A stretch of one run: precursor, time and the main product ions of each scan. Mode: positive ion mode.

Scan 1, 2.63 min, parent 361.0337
114.919(132); 185.027(116); 188.107(132); 204.078(125); 207.921(132); 216.054(125); 223.920(127); 226.989(637); 228.990(999); 229.996(118); 292.976(123); 320.891(134); 323.015(125); 343.021(118)

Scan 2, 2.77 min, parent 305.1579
139.883(166); 140.919(129); 148.951(117); 175.112(179); 175.144(129); 185.092(126); 202.920(117); 216.871(102); 217.915(126); 224.937(121); 228.109(109); 232.895(109); 254.914(139); 305.157(999)

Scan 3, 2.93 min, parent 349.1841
130.998(131); 135.023(117); 138.899(120); 143.022(163); 198.886(125); 205.988(117); 216.929(133); 232.998(144); 243.016(117); 251.002(150); 288.906(133); 305.365(147); 328.782(163); 349.180(999)

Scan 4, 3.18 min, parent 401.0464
148.077(80); 152.047(58); 162.922(57); 167.048(57); 186.103(63); 211.972(57); 214.923(67); 226.991(999); 227.996(188); 228.990(766); 240.901(67); 243.935(62); 291.867(87); 378.932(69)

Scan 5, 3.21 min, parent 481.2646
107.972(40); 157.057(43); 250.988(44); 267.154(40); 288.916(56); 329.023(50); 334.978(44); 339.081(46); 345.088(39); 346.965(44); 358.888(51); 389.908(48); 463.224(69); 481.262(999)

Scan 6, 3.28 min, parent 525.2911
107.965(131); 295.068(171); 314.989(151); 323.087(131); 328.901(193); 331.099(140); 334.063(137); 340.001(140); 381.046(145); 416.881(179); 417.910(174); 422.807(134); 426.490(174); 525.292(999)

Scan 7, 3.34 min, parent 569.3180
132.987(165); 220.100(141); 235.074(181); 274.965(165); 308.957(146); 327.383(141); 341.225(154); 360.114(151); 385.886(146); 389.464(144); 396.994(159); 431.006(128); 495.986(130); 569.312(999)

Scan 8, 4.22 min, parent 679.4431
107.970(162); 158.964(97); 229.002(136); 243.948(145); 281.098(100); 289.136(90); 317.134(95); 323.105(155); 360.912(136); 423.156(88); 474.910(95); 504.838(112); 563.008(117); 679.437(999)

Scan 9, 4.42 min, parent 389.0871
105.071(78); 121.064(415); 122.068(136); 125.098(89); 130.068(78); 135.077(123); 143.070(340); 144.081(83); 150.091(118); 221.989(999); 222.994(83); 223.987(639); 224.989(88); 263.123(84)

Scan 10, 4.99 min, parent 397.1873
126.070(132); 195.034(127); 197.091(134); 213.028(161); 218.009(136); 250.938(143); 253.061(120); 265.144(132); 270.993(114); 280.098(132); 293.071(172); 324.968(129); 395.291(120); 397.183(999)

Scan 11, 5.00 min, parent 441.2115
133.102(721); 173.124(763); 191.039(749); 195.032(763); 198.020(805); 201.909(847); 223.057(971); 234.032(874); 237.178(708); 255.025(777); 258.927(777); 259.157(721); 297.209(999); 395.204(874)

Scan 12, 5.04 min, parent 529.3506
132.089(100); 158.931(123); 179.100(98); 241.013(121); 256.932(91); 266.143(102); 287.096(103); 338.143(93); 379.261(103); 379.990(100); 404.973(116); 415.217(100); 441.222(98); 529.356(999)

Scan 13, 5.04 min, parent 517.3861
62.078(175); 295.095(166); 305.253(175); 358.903(160); 397.189(166); 398.936(157); 403.228(200); 407.235(200); 433.311(175); 442.251(153); 501.244(188); 515.233(175); 515.377(272); 517.383(999)

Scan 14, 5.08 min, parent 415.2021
133.983(114); 153.050(112); 165.081(97); 175.946(93); 181.026(103); 211.062(118); 245.143(93); 251.059(93); 329.819(103); 330.127(137); 337.142(116); 353.162(118); 379.134(103); 415.203(999)

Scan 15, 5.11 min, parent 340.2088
125.056(261); 158.997(787); 170.992(250); 179.008(257); 199.114(250); 199.151(269); 229.126(276); 232.165(261); 241.168(999); 250.175(950); 250.936(250); 259.178(265); 271.177(250); 323.285(295)

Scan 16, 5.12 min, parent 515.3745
133.102(14); 158.961(14); 161.091(13); 187.139(14); 285.187(12); 321.105(13); 342.045(14); 498.380(12); 498.828(12); 506.789(13); 513.252(12); 513.352(125); 513.419(15); 515.371(999)

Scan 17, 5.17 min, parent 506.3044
109.104(156); 133.070(130); 133.088(128); 147.119(149); 148.111(999); 149.114(224); 220.937(130); 232.932(147); 356.991(149); 380.224(135); 385.204(135); 404.153(132); 407.903(132); 409.866(149)

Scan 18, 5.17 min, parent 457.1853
112.053(149); 135.056(149); 196.999(131); 198.138(118); 198.943(125); 230.025(159); 240.921(131); 324.022(134); 346.881(183); 351.115(116); 421.132(125); 439.357(123); 455.322(121); 457.182(999)

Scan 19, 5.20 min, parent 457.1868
139.077(167); 150.056(137); 167.077(177); 201.152(187); 212.938(144); 234.941(144); 275.088(187); 319.880(210); 357.800(157); 363.298(217); 373.171(214); 411.229(227); 432.169(147); 457.181(999)

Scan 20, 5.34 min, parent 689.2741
262.140(115); 330.908(109); 454.918(109); 455.215(93); 462.398(111); 473.956(113); 479.209(103); 496.214(107); 497.226(99); 613.245(95); 626.758(105); 668.455(93); 685.382(119); 689.272(999)

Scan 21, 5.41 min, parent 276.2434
145.102(86); 159.046(96); 163.115(117); 176.117(101); 178.132(132); 178.163(80); 180.938(80); 190.132(178); 191.134(132); 193.179(122); 234.219(157); 235.224(88); 236.232(95); 276.244(999)

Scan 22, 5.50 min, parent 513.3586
121.112(58); 191.141(50); 205.063(54); 210.041(53); 249.142(69); 253.071(49); 293.951(54); 359.892(66); 425.302(162); 453.289(47); 481.163(78); 511.167(53); 511.383(53); 513.355(999)

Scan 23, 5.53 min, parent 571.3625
129.990(64); 172.975(80); 176.066(73); 185.089(75); 239.015(57); 255.222(61); 333.984(68); 355.098(57); 390.997(80); 467.233(59); 485.309(69); 511.369(83); 521.372(68); 571.360(999)

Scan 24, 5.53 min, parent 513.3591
113.021(175); 149.093(202); 150.093(189); 163.140(159); 209.113(159); 249.147(159); 251.152(222); 310.926(165); 380.107(199); 401.264(172); 427.259(165); 473.224(172); 510.042(159); 513.353(999)

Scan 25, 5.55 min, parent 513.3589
133.978(146); 145.071(115); 251.948(118); 270.980(118); 271.131(120); 288.916(144); 349.126(118); 366.880(124); 373.978(140); 416.226(124); 434.949(113); 510.279(207); 511.279(132); 513.356(999)

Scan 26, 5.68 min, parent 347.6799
106.073(765); 131.082(738); 149.131(588); 161.025(560); 182.031(654); 191.040(747); 200.041(999); 201.008(486); 211.094(541); 251.140(635); 279.037(486); 290.031(523); 292.084(551); 325.129(514)

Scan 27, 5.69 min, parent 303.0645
109.102(159); 116.052(999); 117.058(150); 130.077(150); 145.100(147); 155.083(139); 161.131(147); 167.030(170); 179.083(141); 181.096(141); 188.954(139); 189.156(139); 242.957(139); 299.164(147)

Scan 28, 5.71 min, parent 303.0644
116.052(999); 117.057(175); 131.034(134); 132.902(100); 133.103(107); 147.039(89); 147.116(110); 148.017(99); 149.059(99); 157.033(86); 173.130(95); 198.934(89); 250.917(103); 252.945(108)

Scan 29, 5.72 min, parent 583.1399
116.056(237); 174.089(352); 181.040(136); 189.006(148); 193.038(145); 276.996(143); 279.240(138); 283.111(127); 303.062(999); 304.066(166); 329.100(150); 334.895(124); 360.958(131); 420.005(131)

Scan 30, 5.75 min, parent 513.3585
128.056(33); 146.070(35); 213.880(30); 243.933(26); 252.280(30); 265.171(28); 289.170(30); 303.223(30); 379.252(34); 429.257(31); 457.243(30); 510.569(26); 511.349(44); 513.355(999)

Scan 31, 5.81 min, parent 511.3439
131.087(246); 147.145(289); 153.055(255); 158.961(238); 185.127(246); 187.074(238); 236.025(289); 249.141(285); 250.942(310); 259.074(246); 269.204(259); 297.240(242); 395.402(238); 511.338(999)

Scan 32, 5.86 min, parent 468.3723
95.086(227); 101.061(185); 109.100(240); 124.116(203); 130.085(999); 149.102(209); 194.946(227); 217.190(189); 271.089(223); 292.214(233); 303.164(216); 321.273(340); 355.159(209); 443.165(206)

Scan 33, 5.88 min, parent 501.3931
119.084(67); 125.062(85); 145.067(87); 159.092(88); 168.936(73); 188.916(123); 226.950(75); 231.131(70); 261.161(84); 280.881(70); 385.242(69); 415.113(103); 480.800(109); 501.389(999)

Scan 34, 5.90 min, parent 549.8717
147.068(104); 148.075(95); 184.958(93); 186.958(98); 214.969(102); 226.993(142); 228.990(131); 278.883(105); 305.913(498); 307.908(999); 308.907(131); 309.906(282); 347.902(80); 349.898(92)

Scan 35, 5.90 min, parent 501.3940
101.047(82); 136.082(73); 163.105(75); 186.962(78); 195.171(95); 200.112(84); 222.095(80); 229.189(82); 289.167(79); 296.907(95); 355.128(75); 385.149(86); 476.460(110); 501.392(999)

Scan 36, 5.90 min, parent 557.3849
259.077(110); 259.148(110); 280.878(114); 289.170(108); 295.948(108); 309.896(108); 325.112(114); 366.275(100); 407.183(132); 495.345(104); 496.346(102); 497.366(192); 555.364(290); 557.385(999)

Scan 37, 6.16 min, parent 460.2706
162.120(154); 187.030(142); 189.168(142); 193.113(147); 194.110(159); 208.164(152); 223.170(145); 256.913(140); 279.040(140); 289.146(219); 336.171(173); 340.218(327); 341.214(210); 400.246(999)

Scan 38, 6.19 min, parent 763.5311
233.092(102); 289.151(591); 290.156(114); 291.163(148); 313.186(95); 495.388(109); 497.237(96); 497.358(387); 498.359(482); 499.111(103); 499.374(999); 500.377(189); 526.858(98); 622.981(96)

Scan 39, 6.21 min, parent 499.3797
184.073(103); 226.956(80); 233.083(85); 259.282(80); 274.078(88); 289.153(92); 307.151(103); 311.123(87); 317.080(122); 343.217(97); 392.030(112); 413.929(87); 481.259(107); 499.376(999)

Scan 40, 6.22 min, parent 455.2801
111.119(214); 140.102(130); 151.072(153); 186.913(127); 222.057(151); 241.118(162); 301.168(156); 302.181(148); 305.094(211); 393.286(168); 395.256(133); 404.889(127); 453.296(165); 455.278(999)

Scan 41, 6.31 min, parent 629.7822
145.101(163); 226.993(307); 255.035(152); 294.881(159); 305.917(708); 306.918(163); 307.911(999); 308.912(232); 309.908(428); 367.191(337); 385.720(163); 398.111(168); 611.302(141); 627.837(141)

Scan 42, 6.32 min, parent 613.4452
97.101(114); 112.121(207); 143.141(514); 194.185(213); 195.174(242); 226.216(999); 227.218(385); 314.283(109); 429.254(798); 430.263(243); 499.366(138); 527.032(113); 589.164(116); 613.444(685)

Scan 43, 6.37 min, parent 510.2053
107.963(138); 152.998(108); 158.961(106); 165.089(102); 199.965(153); 217.111(124); 250.066(112); 268.114(104); 288.930(165); 408.203(118); 451.173(177); 451.285(999); 452.286(283); 453.293(102)

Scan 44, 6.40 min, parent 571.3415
184.073(155); 215.139(150); 254.901(133); 339.290(143); 366.869(140); 367.181(138); 380.305(128); 434.240(130); 523.265(148); 545.285(130); 568.086(140); 569.224(145); 569.342(150); 571.342(999)

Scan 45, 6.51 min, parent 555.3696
159.114(215); 177.056(141); 249.145(144); 289.149(183); 327.953(162); 360.879(144); 380.317(180); 454.295(153); 457.363(141); 469.328(200); 494.341(150); 535.340(189); 553.358(295); 555.368(999)

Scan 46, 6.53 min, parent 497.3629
95.047(34); 147.114(34); 249.182(36); 251.166(39); 259.132(35); 286.243(40); 339.199(31); 340.836(31); 349.272(34); 370.239(31); 436.204(45); 461.372(37); 495.348(75); 497.362(999)

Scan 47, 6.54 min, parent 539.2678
267.070(170); 290.878(186); 323.288(129); 331.995(142); 395.478(189); 417.281(155); 479.305(134); 487.962(160); 499.353(257); 510.929(286); 512.270(236); 519.339(186); 537.333(142); 539.266(999)

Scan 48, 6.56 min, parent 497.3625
188.043(97); 204.966(97); 226.872(99); 247.210(175); 301.022(87); 337.177(366); 338.178(113); 355.117(121); 379.189(149); 380.192(101); 393.276(123); 409.296(161); 495.338(245); 497.360(999)

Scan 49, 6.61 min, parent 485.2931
127.149(120); 146.976(129); 237.108(122); 261.073(140); 278.909(138); 282.076(122); 341.107(153); 350.893(149); 355.116(116); 416.865(122); 443.172(125); 482.266(133); 482.315(116); 485.290(999)

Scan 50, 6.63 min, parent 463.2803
107.963(59); 166.085(83); 173.074(66); 200.948(65); 298.122(65); 305.249(59); 324.881(56); 358.176(58); 386.242(60); 418.757(84); 443.072(60); 460.256(65); 461.276(70); 463.275(999)

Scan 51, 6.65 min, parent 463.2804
158.963(74); 211.213(63); 245.080(71); 262.913(127); 268.209(61); 324.882(72); 329.107(68); 385.226(65); 389.127(68); 395.230(67); 403.740(72); 460.763(68); 461.276(63); 463.277(999)

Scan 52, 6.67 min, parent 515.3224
90.975(40); 115.034(45); 137.056(41); 153.045(44); 173.071(40); 252.143(43); 286.313(41); 293.217(43); 302.249(40); 314.113(48); 433.062(41); 453.295(60); 513.360(53); 515.318(999)

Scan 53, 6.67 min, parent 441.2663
149.128(98); 207.134(110); 226.054(98); 247.231(103); 249.172(94); 313.118(146); 371.163(171); 372.151(100); 375.098(100); 379.187(185); 391.111(105); 393.097(112); 439.330(109); 441.263(999)

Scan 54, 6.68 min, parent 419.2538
127.113(146); 203.053(133); 219.015(171); 229.122(146); 264.088(141); 275.044(146); 288.135(161); 341.169(151); 361.147(181); 416.235(143); 416.739(171); 417.275(143); 417.308(143); 419.248(999)

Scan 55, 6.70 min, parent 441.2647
109.105(178); 125.017(169); 139.044(181); 173.084(178); 179.084(205); 313.109(424); 331.073(164); 367.143(228); 372.167(266); 375.082(248); 392.699(164); 395.326(172); 438.184(175); 441.263(999)

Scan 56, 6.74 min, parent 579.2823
293.137(74); 309.114(999); 310.117(184); 313.115(121); 315.129(78); 325.114(43); 327.124(263); 328.127(64); 497.359(51)

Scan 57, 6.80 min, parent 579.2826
220.928(138); 223.138(71); 273.121(112); 301.142(129); 307.093(104); 309.117(999); 310.121(475); 311.139(125); 315.133(389); 327.129(399); 328.121(128); 357.665(81); 377.161(70); 497.357(124)

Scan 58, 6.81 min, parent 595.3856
184.073(74); 198.085(66); 236.114(76); 236.909(69); 275.091(65); 293.229(72); 314.873(71); 315.132(75); 326.884(70); 445.074(70); 453.294(85); 529.338(72); 590.306(67); 595.379(999)

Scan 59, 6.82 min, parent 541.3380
107.970(108); 143.086(98); 154.071(121); 185.100(96); 190.130(99); 212.137(99); 268.131(106); 271.315(120); 301.158(96); 303.209(94); 305.181(99); 315.131(158); 539.266(104); 541.331(999)

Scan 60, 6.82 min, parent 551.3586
140.081(45); 158.959(49); 271.325(52); 273.118(46); 291.148(41); 297.233(42); 303.143(40); 309.110(41); 315.130(70); 361.295(57); 503.350(42); 548.218(93); 549.351(40); 551.357(999)

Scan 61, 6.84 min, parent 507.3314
104.109(65); 143.012(70); 143.084(64); 158.961(67); 165.125(72); 209.107(67); 327.225(65); 351.253(70); 379.299(105); 380.310(73); 381.128(65); 410.316(110); 464.030(77); 507.328(999)

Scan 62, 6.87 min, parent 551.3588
125.013(174); 158.963(168); 285.099(199); 295.167(202); 314.100(190); 349.152(196); 423.081(168); 469.357(187); 486.573(230); 503.327(171); 509.404(196); 514.307(184); 549.363(215); 551.353(999)

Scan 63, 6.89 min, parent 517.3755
111.037(531); 199.111(468); 200.957(523); 243.939(375); 263.116(429); 301.185(546); 315.125(999); 337.083(390); 370.231(375); 403.280(422); 417.114(398); 422.283(414); 514.390(398); 515.342(851)

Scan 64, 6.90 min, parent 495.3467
123.034(206); 140.145(203); 155.088(214); 189.047(162); 221.912(171); 239.021(168); 241.087(191); 278.146(159); 309.129(165); 329.223(171); 350.232(165); 401.170(182); 480.234(182); 495.346(999)

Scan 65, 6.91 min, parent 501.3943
123.120(177); 129.069(177); 163.072(210); 223.170(143); 263.152(180); 283.208(149); 331.219(174); 371.055(149); 437.302(166); 465.215(143); 498.382(154); 499.261(213); 499.372(387); 501.391(999)

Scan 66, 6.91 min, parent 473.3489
123.080(130); 145.170(104); 222.939(109); 237.108(107); 244.919(96); 251.049(96); 274.897(92); 305.156(100); 332.888(143); 363.151(104); 428.297(92); 441.294(104); 458.325(96); 473.346(999)

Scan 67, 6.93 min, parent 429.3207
107.084(246); 133.067(122); 158.960(144); 173.135(144); 258.216(120); 273.121(115); 284.959(113); 288.886(144); 296.301(126); 311.299(357); 349.231(113); 368.361(120); 426.281(107); 429.315(999)

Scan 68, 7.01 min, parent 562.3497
135.081(145); 200.949(134); 262.929(166); 293.136(172); 295.092(142); 371.170(134); 376.221(161); 405.239(194); 405.313(156); 433.353(136); 495.344(164); 503.282(136); 531.960(136); 562.343(999)

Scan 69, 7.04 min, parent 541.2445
123.122(108); 132.041(92); 159.119(93); 171.085(90); 193.047(112); 209.096(112); 279.174(103); 297.189(120); 379.188(999); 380.194(352); 381.191(262); 421.200(273); 422.188(100); 485.530(119)

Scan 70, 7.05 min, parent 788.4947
226.951(171); 227.055(119); 362.938(112); 437.311(107); 473.168(116); 483.200(94); 483.239(95); 495.348(999); 495.452(118); 496.343(430); 497.382(105); 501.196(127); 548.581(112); 582.906(95)

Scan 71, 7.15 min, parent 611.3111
159.119(18); 175.073(20); 180.077(21); 195.096(21); 243.088(19); 307.200(18); 331.230(21); 342.904(20); 485.060(18); 555.295(18); 578.374(24); 579.221(18); 609.422(23); 611.309(999)

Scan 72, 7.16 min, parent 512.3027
164.106(107); 192.096(137); 198.129(104); 246.948(122); 255.057(128); 334.258(131); 374.225(118); 375.956(135); 398.259(242); 424.283(104); 430.297(242); 470.292(141); 470.346(157); 512.299(999)

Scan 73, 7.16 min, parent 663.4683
127.109(95); 183.083(93); 293.079(95); 345.115(95); 345.207(104); 355.237(135); 389.190(97); 410.213(102); 434.892(102); 435.203(100); 440.893(100); 548.013(106); 573.499(95); 663.471(999)

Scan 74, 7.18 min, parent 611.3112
137.094(82); 149.041(79); 158.106(94); 158.961(91); 167.084(95); 194.065(80); 200.952(79); 218.100(80); 226.943(75); 262.909(78); 355.296(80); 375.221(86); 551.235(92); 611.309(999)

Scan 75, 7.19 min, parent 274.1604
105.068(337); 128.059(72); 131.091(77); 165.067(77); 166.074(70); 169.104(74); 170.105(72); 182.095(999); 183.099(344); 189.126(77); 194.931(73); 197.113(99); 258.122(86); 274.157(199)

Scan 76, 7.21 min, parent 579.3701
91.056(93); 219.173(354); 220.178(171); 227.141(75); 241.156(164); 249.260(75); 288.922(82); 299.155(80); 301.175(999); 302.178(423); 320.184(96); 536.416(76); 576.405(220); 577.425(110)

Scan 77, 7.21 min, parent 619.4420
130.988(168); 158.968(234); 165.137(217); 173.074(183); 203.146(163); 215.141(177); 263.126(163); 319.162(160); 357.148(180); 391.198(177); 396.150(177); 399.190(185); 501.275(183); 619.439(999)

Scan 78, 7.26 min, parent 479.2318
144.983(42); 157.102(45); 173.074(38); 174.076(38); 207.134(39); 265.215(45); 343.224(49); 347.221(40); 349.227(55); 361.286(44); 441.302(39); 477.259(61); 477.315(38); 479.229(999)

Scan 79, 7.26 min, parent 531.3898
158.968(61); 247.150(67); 267.899(57); 313.109(61); 331.266(63); 348.220(67); 370.219(73); 375.249(61); 396.229(64); 403.008(80); 408.147(66); 475.330(63); 495.345(171); 531.386(999)

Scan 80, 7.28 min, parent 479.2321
105.071(139); 135.007(97); 205.959(123); 316.135(116); 334.276(146); 343.204(116); 351.197(97); 364.312(125); 391.171(125); 423.213(102); 439.264(139); 439.330(109); 459.262(118); 479.230(999)

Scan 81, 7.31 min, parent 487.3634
115.049(137); 149.093(137); 187.109(114); 200.949(124); 325.176(162); 341.917(117); 345.207(122); 349.168(137); 367.189(233); 404.293(145); 413.213(114); 447.272(124); 485.366(243); 487.360(999)

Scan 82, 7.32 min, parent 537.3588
145.103(50); 173.132(60); 194.932(51); 197.080(51); 231.137(50); 281.102(48); 315.807(50); 343.240(56); 373.263(55); 463.337(53); 478.339(54); 534.282(66); 535.451(80); 537.356(999)

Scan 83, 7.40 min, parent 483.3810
147.118(101); 164.100(119); 194.934(99); 223.098(107); 245.158(125); 256.173(119); 282.926(129); 312.149(105); 315.109(107); 332.099(121); 343.158(121); 453.713(113); 458.831(115); 483.380(999)

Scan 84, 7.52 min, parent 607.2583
153.087(147); 179.098(134); 200.951(206); 226.950(130); 387.225(114); 387.260(123); 419.348(154); 547.232(123); 548.241(145); 555.402(123); 566.275(134); 579.262(116); 579.277(162); 607.253(999)

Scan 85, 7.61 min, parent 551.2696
235.096(45); 240.154(45); 247.135(48); 251.152(45); 264.963(45); 301.077(51); 411.281(56); 439.197(49); 486.257(44); 507.322(48); 522.304(45); 522.814(42); 533.256(221); 551.265(999)

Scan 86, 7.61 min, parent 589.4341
135.007(108); 158.961(115); 191.179(151); 262.909(111); 309.114(130); 320.869(146); 323.198(125); 384.289(115); 387.260(127); 424.864(122); 499.201(144); 523.246(115); 587.226(125); 589.428(999)

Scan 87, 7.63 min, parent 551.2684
149.088(107); 257.149(95); 315.827(108); 323.184(90); 323.936(118); 425.287(88); 475.392(92); 523.285(98); 533.265(210); 533.338(92); 533.421(95); 534.258(186); 549.249(175); 551.265(999)

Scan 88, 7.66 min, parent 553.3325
173.132(104); 199.035(104); 200.143(132); 200.952(124); 220.935(156); 264.921(106); 301.189(113); 439.186(111); 493.191(106); 496.334(106); 519.322(115); 550.254(104); 551.266(303); 553.329(999)

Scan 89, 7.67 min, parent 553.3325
122.074(121); 146.107(111); 180.179(125); 184.070(133); 245.075(113); 285.100(144); 386.177(119); 389.195(131); 428.199(119); 476.321(117); 509.257(185); 550.253(191); 551.263(156); 553.333(999)

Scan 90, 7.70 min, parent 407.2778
107.086(128); 111.117(190); 123.027(143); 129.069(136); 133.103(124); 137.022(131); 145.098(126); 173.093(121); 184.030(126); 187.049(119); 215.174(124); 277.204(143); 281.170(162); 407.279(999)

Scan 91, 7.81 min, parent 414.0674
116.052(999); 116.073(72); 117.054(162); 148.022(70); 149.092(72); 150.131(74); 180.178(68); 193.046(75); 216.074(68); 287.193(82); 301.936(207); 302.938(70); 367.198(147); 368.192(84)

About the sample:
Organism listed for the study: Scleractinia
MS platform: maXis
Preparation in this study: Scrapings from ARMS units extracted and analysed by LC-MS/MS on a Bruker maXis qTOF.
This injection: material: ARMS unit scrapings; setting: coral reef with pH gradient, Papua New Guinea; method: maXis qTOF LC-MS
Title: Papua New Guinea pH gradient ARMS
